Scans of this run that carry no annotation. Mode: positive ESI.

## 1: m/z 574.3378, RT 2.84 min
strong (>30%): 574.3444 546.3342 536.2244 426.0217 424.2098 371.0572 336.2054 332.9063 324.0150 247.0774 217.0648 195.0575 135.0815 133.0869

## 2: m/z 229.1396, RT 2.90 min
strong (>30%): 229.1425
weak (<5%): 167.1124

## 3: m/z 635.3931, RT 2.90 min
strong (>30%): 619.3727 618.3675
medium (5-30%): 633.6809 620.3921 588.3530 512.3104 443.0915 395.2480 380.2240 350.2151 336.2029 284.9450 201.1295 114.0901

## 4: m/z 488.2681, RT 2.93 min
strong (>30%): 488.2627 367.1864 103.0405 89.0648
medium (5-30%): 470.2941 453.2399 433.9796 426.2440 323.2095 191.0917 175.0975 132.9881 117.0999 86.0968

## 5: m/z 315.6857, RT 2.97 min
strong (>30%): 299.2699 297.2585 293.1379 210.1163 200.8527 196.0900 135.1189 103.0408
medium (5-30%): 216.1538

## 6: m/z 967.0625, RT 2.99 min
strong (>30%): 922.0102
medium (5-30%): 923.0119 922.0959 789.9977
weak (<5%): 924.0099 670.6411

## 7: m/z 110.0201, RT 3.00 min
strong (>30%): 98.5126
medium (5-30%): 110.0198 89.5374 89.5081

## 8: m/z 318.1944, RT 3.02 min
strong (>30%): 177.1142 133.0860 89.0611
medium (5-30%): 299.1062 265.1678 221.1443 199.1292 193.0560 176.1174 155.0997 145.0991 134.0927 102.0663 80.0528

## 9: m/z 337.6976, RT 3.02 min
strong (>30%): 329.6914 329.1808 166.0917 133.0867 89.0598
medium (5-30%): 293.1415 277.1009 276.1562 210.1130 188.0998 183.0754 177.1138 173.0804 145.0505

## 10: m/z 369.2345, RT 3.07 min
strong (>30%): 354.2356 350.2141 262.1720 177.1119 133.0863 89.0600
medium (5-30%): 350.2614 311.2580 279.0839 263.1566 256.9847 220.1392 117.0582 103.0784

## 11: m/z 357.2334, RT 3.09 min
strong (>30%): 351.2017 348.7264 347.1426 341.7085 340.7060 340.2141 327.2161 215.1061 199.1870 195.1258 177.1100 133.0867
medium (5-30%): 273.9375 232.1333

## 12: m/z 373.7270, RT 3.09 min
strong (>30%): 361.1539 353.6694 340.1739 310.1941 309.1696 308.2040 303.0989 273.1457 265.1317 247.1247 197.1040 171.1172 133.0873
medium (5-30%): 293.0527

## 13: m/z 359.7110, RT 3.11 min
strong (>30%): 297.1674 229.1178 199.1110 194.0914 193.0536 177.1283 133.0918 124.0817 102.0685
medium (5-30%): 298.1713 201.0240 190.9671 177.1121 168.0250

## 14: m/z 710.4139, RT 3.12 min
strong (>30%): 710.4183
medium (5-30%): 693.3799 228.1217 177.1125 147.0662 133.0882 131.0731 103.0395
weak (<5%): 694.3995 663.3912 200.1412 175.0993 89.0619 86.0855

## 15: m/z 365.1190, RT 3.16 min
strong (>30%): 365.1146
medium (5-30%): 347.1755 342.2361 338.9914 335.0147 329.1786 328.1371 307.1826 243.1425 221.1411 195.1122 177.1055 137.0593 133.0871

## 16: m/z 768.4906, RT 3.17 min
strong (>30%): 766.4495 716.2340 689.8895 683.6111 533.2502 516.9807 490.2299 365.1196 311.2421 309.2026 264.9732 242.1014 181.0602 83.0161

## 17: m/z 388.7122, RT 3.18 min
strong (>30%): 386.6856 381.7040 380.2051 340.2191 323.1202 228.1214 221.1377 177.1137 137.0376 103.0408
medium (5-30%): 357.2087 319.1458 309.1508 191.0965

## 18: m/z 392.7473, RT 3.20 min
strong (>30%): 221.1384 177.1142 133.0865 89.0627
medium (5-30%): 391.2044 384.2367 279.1724 261.1602 243.1534 199.1282 197.9155 188.1084 131.0702 124.0882

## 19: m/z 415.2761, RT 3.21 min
strong (>30%): 315.1485 228.1168 221.1413 177.1139 133.0856 117.0574 89.0711
medium (5-30%): 413.2000 406.7616 397.1852 379.0248 362.0121 353.2190 335.8628

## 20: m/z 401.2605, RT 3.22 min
strong (>30%): 383.2601 103.0410
medium (5-30%): 395.2182 387.1577 384.2563 349.1924 331.1988 254.1413 199.0904 177.1096 155.1012 133.0867 101.0597 89.0621

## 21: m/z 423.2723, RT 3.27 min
strong (>30%): 414.7614 406.2588 254.1457 177.1139 133.0872 103.0396
medium (5-30%): 417.2458 309.1867 199.1214 195.1276 117.0886 103.0759 89.0611 77.0641

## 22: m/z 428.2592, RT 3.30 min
strong (>30%): 177.1122 133.0870 89.0613
medium (5-30%): 421.7544 309.1881 265.1670 239.1480 222.1462 221.1408 206.1482 199.1223 178.1199 155.0991 102.0667

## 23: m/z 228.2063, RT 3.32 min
strong (>30%): 186.9551 184.1685 183.1496 149.0628 128.9507 95.0855
medium (5-30%): 212.0945 160.9346

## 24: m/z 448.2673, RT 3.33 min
strong (>30%): 431.1904 193.0498
medium (5-30%): 433.2000 432.1956 325.1311 238.0730 237.0749 194.0523 188.1041 177.1139 133.0860 89.0594
weak (<5%): 413.1700 276.1496

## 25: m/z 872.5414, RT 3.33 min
strong (>30%): 872.5366 309.2355 177.1170
medium (5-30%): 808.7479 738.2936 727.0894 435.0449 424.1536 369.1768 323.1573 244.1240 244.0809 207.1256 133.0881

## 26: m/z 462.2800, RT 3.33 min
strong (>30%): 460.2627 454.7355 454.2644 454.2233 225.0828 133.0870
medium (5-30%): 407.1313 375.1941 319.1537 311.0604 283.1759 251.1402 189.0435 135.1644

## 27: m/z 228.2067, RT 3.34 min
strong (>30%): 228.2079 183.1497 161.0553
medium (5-30%): 199.1835 195.9933 165.0709 159.9777

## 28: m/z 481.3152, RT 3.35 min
strong (>30%): 473.3017 471.2780 417.9619 395.0620 262.1605 177.1158 133.0864 89.0618
medium (5-30%): 479.3051 442.2597 265.1697 263.1528 238.1393 226.0986

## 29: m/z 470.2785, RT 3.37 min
strong (>30%): 177.1159 133.0869 89.0613
medium (5-30%): 468.1501 461.2642 460.2851 459.2929 451.2809 309.1920 265.1698 232.1316 221.1368 167.0960 103.0389

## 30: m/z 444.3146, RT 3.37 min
strong (>30%): 428.2833 427.2922 228.1210 193.0496
medium (5-30%): 442.2921 363.1920 304.1115 291.0786 270.0318 227.1144 217.0944 185.1323 133.0843 131.0314

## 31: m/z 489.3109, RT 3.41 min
strong (>30%): 475.2173 471.3176 237.0766 193.0513 133.0868 103.0394
medium (5-30%): 481.3029 480.7983 205.1419 191.0901 177.1151 131.0725 103.0781 102.0703

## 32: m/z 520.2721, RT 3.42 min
strong (>30%): 520.2733
medium (5-30%): 517.3680 517.2518 498.7600 491.2640 475.2271 459.2785 388.8507 320.6706 313.1011 297.2419 238.1479 189.0385 134.0909

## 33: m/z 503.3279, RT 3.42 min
strong (>30%): 177.1120 133.0859 89.0598
medium (5-30%): 501.7566 501.2594 494.7954 494.3014 353.2181 243.1508 221.1364 210.1134 175.0950 134.0876 103.0402

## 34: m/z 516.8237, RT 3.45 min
strong (>30%): 514.3182 287.1818 221.1373 177.1127 133.0869 89.0586
medium (5-30%): 513.8026 505.8157 505.2941 333.0599 199.1236 147.1007 103.0404 89.0737

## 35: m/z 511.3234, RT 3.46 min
strong (>30%): 502.7987 177.1114 144.0830 133.0887 103.0389
medium (5-30%): 503.3064 416.2511 398.2397 329.7046 221.1423 147.0647 135.0989 104.0450 89.0533

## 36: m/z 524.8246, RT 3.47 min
strong (>30%): 523.2726 177.1140 133.0871 89.0604
medium (5-30%): 524.8285 516.3117 353.2176 309.1924 265.1656 221.1444 199.1238 178.1149 166.0913 134.0882

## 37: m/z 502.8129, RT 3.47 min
strong (>30%): 221.1375 177.1124 133.0882 103.0406
medium (5-30%): 493.5926 491.1274 485.2908 458.2639 333.0640 288.1810 284.1757 199.1213 131.0658 101.0573

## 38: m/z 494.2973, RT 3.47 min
strong (>30%): 491.3038 451.2767 430.0328 378.2461 377.2770 363.1202 333.0658 327.1906 323.1927 295.1796 221.1324 193.0522 177.1345 115.0747

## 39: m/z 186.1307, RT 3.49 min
strong (>30%): 186.1332 163.1149 145.1087
medium (5-30%): 158.1203 145.9335 145.0891 139.1130 127.0987 99.0598

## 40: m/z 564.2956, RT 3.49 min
strong (>30%): 562.3835 562.3139 561.9056 561.8167 561.3192 560.8054 221.1375 177.1125 133.0865 89.0616
medium (5-30%): 397.2357 373.1601 335.1504 147.0599

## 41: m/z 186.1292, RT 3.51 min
strong (>30%): 181.1276 163.1176 145.1054
medium (5-30%): 168.1210 168.1017 164.1156 162.0952 161.9683 159.1203 143.9623 143.0893 127.1004 117.9775 101.0421

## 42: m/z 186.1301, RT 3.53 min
strong (>30%): 163.1147
medium (5-30%): 163.9398 158.1056 146.1094 139.1137 101.0257 97.1056 95.0865

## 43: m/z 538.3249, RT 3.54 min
strong (>30%): 535.3015 518.3278 509.6097 448.1302 398.0083 373.2079 295.1482 289.1808 243.1462 221.1330 193.0511 147.0497 133.0867 89.0633

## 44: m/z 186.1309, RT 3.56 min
strong (>30%): 186.1301 163.1177 145.1048
medium (5-30%): 184.1083 164.1138 163.9665 144.9818 127.0919 122.0695 99.0655
weak (<5%): 181.8682

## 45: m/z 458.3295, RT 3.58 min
strong (>30%): 458.3316 441.3070
medium (5-30%): 455.8839 410.1544 298.1746 205.1388 191.1254 177.1103 161.1189 147.1027 133.0882 116.0814 112.0786 89.0586

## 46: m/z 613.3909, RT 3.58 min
strong (>30%): 611.3218 604.3242 598.9407 540.0809 345.2285 309.1947 305.2045 295.6853 265.1629 243.1678 221.1437 194.0858 177.1172 133.0845

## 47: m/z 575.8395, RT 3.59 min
strong (>30%): 534.8947 460.1202 391.6973 366.1741 295.1667 273.0568 237.0933 192.0958 178.1148 177.1117 175.1304 104.0454 102.0555 87.0497

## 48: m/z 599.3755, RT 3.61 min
strong (>30%): 133.0878 103.0403 89.0593
medium (5-30%): 597.3383 596.7994 375.0830 295.6911 269.9751 259.1534 221.1439 220.1074 191.0849 188.1093 177.1221

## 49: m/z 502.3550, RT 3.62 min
strong (>30%): 502.3538 485.3334 133.0857 103.0769
medium (5-30%): 500.3407 311.2129 249.1737 226.8618 208.0069 199.1268 191.1317 178.1080 162.1178 89.0623

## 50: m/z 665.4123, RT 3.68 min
strong (>30%): 665.4185 622.0330 193.0508 177.1145
medium (5-30%): 657.4095 656.9251 651.3300 648.7301 477.9962 325.1296 237.0843 134.0905 133.0874 103.0401

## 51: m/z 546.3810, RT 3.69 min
strong (>30%): 544.3655 533.3137 530.3643 529.3522 523.2948 511.1877 484.1537 315.1570 308.2109 279.1772 247.1603 161.1211 144.0743 134.0904

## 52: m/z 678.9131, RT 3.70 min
strong (>30%): 678.9167 677.3715 675.7685 221.1452 199.1251 177.1132 133.0893 89.0621
medium (5-30%): 676.3578 491.1959 437.3551 207.0257 147.0974 102.0554

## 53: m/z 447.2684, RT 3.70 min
strong (>30%): 177.1110 133.0879
medium (5-30%): 415.2200 340.0276 313.1603 265.1656 239.1498 237.1126 222.1412 221.1453 146.0923 124.0794 104.0411 87.0441

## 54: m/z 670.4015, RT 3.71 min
strong (>30%): 668.3882 622.0278 265.1653 221.1402 133.0848 89.0598
medium (5-30%): 652.3234 651.3514 651.3272 617.9788 264.1532 247.1057 131.0707 102.0695

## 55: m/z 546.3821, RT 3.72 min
strong (>30%): 546.3838 529.3622
medium (5-30%): 544.3654 523.2700 510.0284 389.1872 384.0789 355.0813 353.0458 351.2461 229.1174 177.1111 148.1067 89.0609

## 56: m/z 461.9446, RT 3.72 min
strong (>30%): 265.1623 221.1443 177.1117 133.0890 102.0704 89.0605
medium (5-30%): 393.2136 328.2527 309.1870 228.1331 217.1064 178.1160 155.1066 130.0837

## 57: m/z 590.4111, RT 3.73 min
strong (>30%): 590.4084
medium (5-30%): 588.4023 576.3774 574.3846 573.3784 573.3329 572.3495 482.2512 424.2043 375.2108 232.1338 191.1224 177.1109 133.0921

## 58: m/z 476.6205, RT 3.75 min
strong (>30%): 221.1358 177.1105 133.0854 89.0601
medium (5-30%): 353.2747 339.0846 265.0079 235.1217 219.1311 146.0950 103.0412 102.0672 100.0755 87.0464

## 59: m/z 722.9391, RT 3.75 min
strong (>30%): 721.3932 719.9282 719.3856 586.6404 327.1988 317.7011 295.6926 281.1027 221.1402 188.1006 177.1144 147.0666 133.0858 131.0715

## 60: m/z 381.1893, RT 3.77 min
strong (>30%): 191.1080
medium (5-30%): 363.1837 317.1797 306.1869 305.1846 304.2405 273.1831 264.1909 241.1554 192.1061 147.1176 131.0709 98.9887 90.0703

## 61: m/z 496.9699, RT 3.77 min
strong (>30%): 155.1013 133.0873 89.0602
medium (5-30%): 481.2628 349.1851 337.2332 265.1758 235.1226 222.1387 221.1328 195.0902 177.1140 145.0852 134.0877

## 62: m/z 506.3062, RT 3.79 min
strong (>30%): 177.1134 133.0874 89.0596
medium (5-30%): 485.3045 437.2357 243.1502 221.1391 219.1306 199.1254 175.0942 155.1054 134.0916 124.0845 87.0394

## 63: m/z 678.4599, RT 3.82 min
strong (>30%): 678.4586
medium (5-30%): 673.6511 663.3683 661.4414 643.0237 624.8329 356.2330 352.2236 317.1023 301.1747 254.1386 147.1034 129.0881 103.0437

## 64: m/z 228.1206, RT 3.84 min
strong (>30%): 228.1242
medium (5-30%): 191.1107 173.1005 167.0964

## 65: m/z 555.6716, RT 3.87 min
strong (>30%): 265.1610 199.1244 177.1138 133.0860 103.0389
medium (5-30%): 551.3248 441.2656 353.2184 309.1933 228.1241 221.1384 119.0704 89.0589 87.0463

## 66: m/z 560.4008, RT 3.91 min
strong (>30%): 560.4016 543.3792
medium (5-30%): 508.1892 490.7132 487.9645 476.7534 409.3063 373.2036 313.1899 249.1522 205.1433 191.1295 103.0786 90.0654

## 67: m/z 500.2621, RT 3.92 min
strong (>30%): 237.0747 193.0517
medium (5-30%): 497.7896 490.2739 295.1895 281.1040 238.0850 194.0530 179.1209 161.1169 133.0887 110.0353 103.0758 101.0630

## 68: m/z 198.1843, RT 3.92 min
strong (>30%): 198.1862
medium (5-30%): 178.0973 153.1300 135.1180 133.0853 123.0813 115.9630

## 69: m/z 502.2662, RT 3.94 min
strong (>30%): 284.1346 281.1035 268.7889 237.0727 194.0547 193.0495 149.0278 133.0859
medium (5-30%): 416.2036 240.1038 237.1919 177.1148 134.0957 86.1005

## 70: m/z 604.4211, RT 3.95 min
strong (>30%): 604.4275
medium (5-30%): 601.3101 589.3892 588.4194 587.4072 411.1180 247.1066 236.1554 221.1401 210.1135 199.1382 191.1242 177.1133 133.0846

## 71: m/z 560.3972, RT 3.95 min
strong (>30%): 560.3911 557.2905 543.3799 225.1850 219.1755 205.1439 89.0705
medium (5-30%): 558.3701 544.3872 481.2511 351.2512 262.1137 233.1003 199.1191

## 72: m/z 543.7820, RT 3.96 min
strong (>30%): 237.0749 193.0500 177.1114 133.0878
medium (5-30%): 535.7687 535.2734 306.1426 284.1271 281.1033 263.1451 194.0564 149.0257 147.1040 145.0857

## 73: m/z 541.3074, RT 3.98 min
strong (>30%): 532.7949 526.2439 434.8644 406.2631 345.6571 281.1065 265.1622 237.0766 220.1373 210.1201 193.0551 177.1114 175.9676 133.0862

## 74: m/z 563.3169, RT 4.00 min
strong (>30%): 563.3242 561.2964 556.9019 554.8342 371.2456 325.1261 237.0751 193.0513 175.0987 133.0870 103.0398 89.0653
medium (5-30%): 205.2289 103.0710

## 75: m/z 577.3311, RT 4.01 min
strong (>30%): 237.0743 193.0487
medium (5-30%): 575.3109 574.3798 515.2863 369.1582 281.0980 244.1494 238.0773 221.1381 210.1235 177.1151 164.1027 133.0881

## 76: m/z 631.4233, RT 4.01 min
strong (>30%): 587.2731 580.2551 548.0339 530.5184 453.9466 338.2589 337.2368 315.2607 191.1266 147.1011 133.0879 104.0421 99.1234 89.0623

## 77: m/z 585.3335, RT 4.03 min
strong (>30%): 237.0746 193.0490
medium (5-30%): 585.3308 551.3245 502.2863 450.7458 402.0005 325.1282 269.2094 239.0771 233.0646 188.0997 133.0850 106.0624

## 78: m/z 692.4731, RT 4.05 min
strong (>30%): 676.7308 674.2158 666.3767 361.0297 275.2080 221.1393 198.1867 193.0582 191.0800 177.1143 175.0929 131.0699 101.0604 89.0623

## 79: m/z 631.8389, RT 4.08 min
strong (>30%): 237.0781 194.0551 193.0482
medium (5-30%): 629.8551 629.2553 583.7856 395.4721 380.1619 281.1026 265.1814 221.1405 177.1123 149.0224 133.0845

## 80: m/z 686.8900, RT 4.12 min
strong (>30%): 237.0785 193.0495
medium (5-30%): 685.3231 684.1610 546.3486 451.9317 373.1037 306.1502 273.0863 262.1784 221.1395 219.0685 133.0872 87.0465

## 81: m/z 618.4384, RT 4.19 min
strong (>30%): 618.4346 601.4205 147.0990
medium (5-30%): 615.1857 604.3740 545.9803 526.1880 525.0791 413.1257 397.2719 274.9313 177.1063 133.0699 115.0777

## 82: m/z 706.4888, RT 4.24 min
strong (>30%): 706.4924 704.4941 133.0843
medium (5-30%): 691.3506 468.3294 453.3004 449.0956 367.1517 339.0858 311.1407 235.1162 205.1173 177.1147 131.0713

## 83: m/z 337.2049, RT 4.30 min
strong (>30%): 317.2077 277.1816 271.2065 231.1778
medium (5-30%): 335.1840 321.2080 319.2805 319.2016 299.1581 290.1770 278.1803 273.1762 256.2139 173.1287

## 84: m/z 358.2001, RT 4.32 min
strong (>30%): 356.2740 356.2101 356.0769 353.1215 321.2278 318.1895 299.1604 297.1815 297.1424 248.2107 231.1928 193.0527 168.1073 83.0183

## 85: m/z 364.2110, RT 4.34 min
strong (>30%): 364.2164 329.2453 317.2087 316.2039 311.1684 283.1672 276.1562 203.1802 167.1056 162.1068
medium (5-30%): 345.1689 300.2017 235.1649 103.0744

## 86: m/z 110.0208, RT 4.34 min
strong (>30%): 99.5085 98.5113 97.5137 89.5073

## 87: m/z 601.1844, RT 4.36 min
strong (>30%): 601.1888
medium (5-30%): 437.2452 393.2130 348.2051 237.0735 197.0803 177.1138 89.0607
weak (<5%): 593.2950 310.1111 273.1833 243.1515 221.1413 190.1174

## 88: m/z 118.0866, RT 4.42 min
strong (>30%): 118.0882
medium (5-30%): 91.0531

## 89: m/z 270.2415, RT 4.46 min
strong (>30%): 270.2430
medium (5-30%): 253.2213 253.1434 241.1993 238.0852 226.2126 205.1565
weak (<5%): 184.9699

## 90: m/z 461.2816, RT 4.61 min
strong (>30%): 328.2517 270.2448 226.2136
medium (5-30%): 461.2759 444.3113 427.2609 375.1880 365.2827 329.2470 328.3497 240.2334 191.1521 148.1212 131.0702

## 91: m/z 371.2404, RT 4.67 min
strong (>30%): 371.2410
medium (5-30%): 353.1717 351.2115 335.2242 329.1841 327.1465 323.1227 288.2061 272.2046 241.1976 239.1212 229.1163 189.0438 169.1019

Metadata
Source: Homo sapiens
MS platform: maXis
Preparation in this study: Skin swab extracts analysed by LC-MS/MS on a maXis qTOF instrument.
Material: skin swab extract
Dataset: skin swabs
